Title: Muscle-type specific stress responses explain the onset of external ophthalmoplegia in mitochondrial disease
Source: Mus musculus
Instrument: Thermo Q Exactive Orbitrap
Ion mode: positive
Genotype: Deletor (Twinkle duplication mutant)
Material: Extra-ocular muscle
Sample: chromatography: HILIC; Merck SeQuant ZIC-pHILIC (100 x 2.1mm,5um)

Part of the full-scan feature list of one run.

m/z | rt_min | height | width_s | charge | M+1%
344.243 | 2.29 | 1.2e6 | 14 | - | -
444.332 | 2.29 | 1.1e6 | 17 | 1 | 28
438.379 | 2.29 | 1.0e6 | 15 | - | -
394.353 | 2.29 | 1.0e6 | 16 | 1 | 24
354.337 | 2.29 | 7.6e5 | 19 | - | -
372.274 | 2.29 | 6.8e5 | 17 | - | -
301.238 | 2.29 | 6.6e5 | 14 | - | -
482.324 | 2.29 | 6.1e5 | 20 | - | -
300.253 | 2.29 | 6.1e5 | 17 | - | -
293.248 | 2.29 | 6.0e5 | 19 | - | -
364.248 | 2.29 | 5.7e5 | 22 | - | -
408.276 | 2.29 | 5.6e5 | 16 | - | -
380.337 | 2.29 | 5.6e5 | 16 | - | -
326.269 | 2.29 | 5.6e5 | 16 | - | -
342.300 | 2.29 | 5.4e5 | 20 | - | -
414.321 | 2.29 | 5.3e5 | 14 | - | -
462.358 | 2.29 | 5.1e5 | 12 | - | -
366.204 | 2.29 | 5.1e5 | 10 | - | -
364.305 | 2.29 | 5.0e5 | 10 | - | -
370.331 | 2.29 | 4.9e5 | 20 | - | -
378.264 | 2.29 | 4.7e5 | 13 | - | -
274.238 | 2.29 | 4.6e5 | 30 | - | -
460.254 | 2.29 | 4.2e5 | 12 | - | -
362.254 | 2.29 | 4.2e5 | 20 | - | -
402.321 | 2.29 | 4.2e5 | 13 | - | -
415.341 | 2.29 | 4.1e5 | 10 | - | -
263.200 | 2.29 | 4.1e5 | 17 | - | -
413.337 | 2.29 | 4.0e5 | 14 | - | -
368.316 | 2.29 | 4.0e5 | 5 | - | -
442.316 | 2.29 | 3.6e5 | 12 | - | -
386.254 | 2.29 | 3.6e5 | 6 | - | -
387.310 | 2.29 | 3.4e5 | 15 | - | -
526.313 | 2.29 | 3.2e5 | 13 | - | -
357.263 | 2.29 | 3.0e5 | 15 | - | -
217.195 | 2.29 | 3.0e5 | 13 | - | -
333.300 | 2.29 | 2.7e5 | 5 | - | -
355.368 | 2.31 | 2.0e6 | 28 | - | -
243.195 | 2.31 | 1.1e6 | 14 | - | -
337.237 | 2.31 | 7.4e5 | 21 | - | -
427.353 | 2.31 | 6.3e5 | 15 | - | -
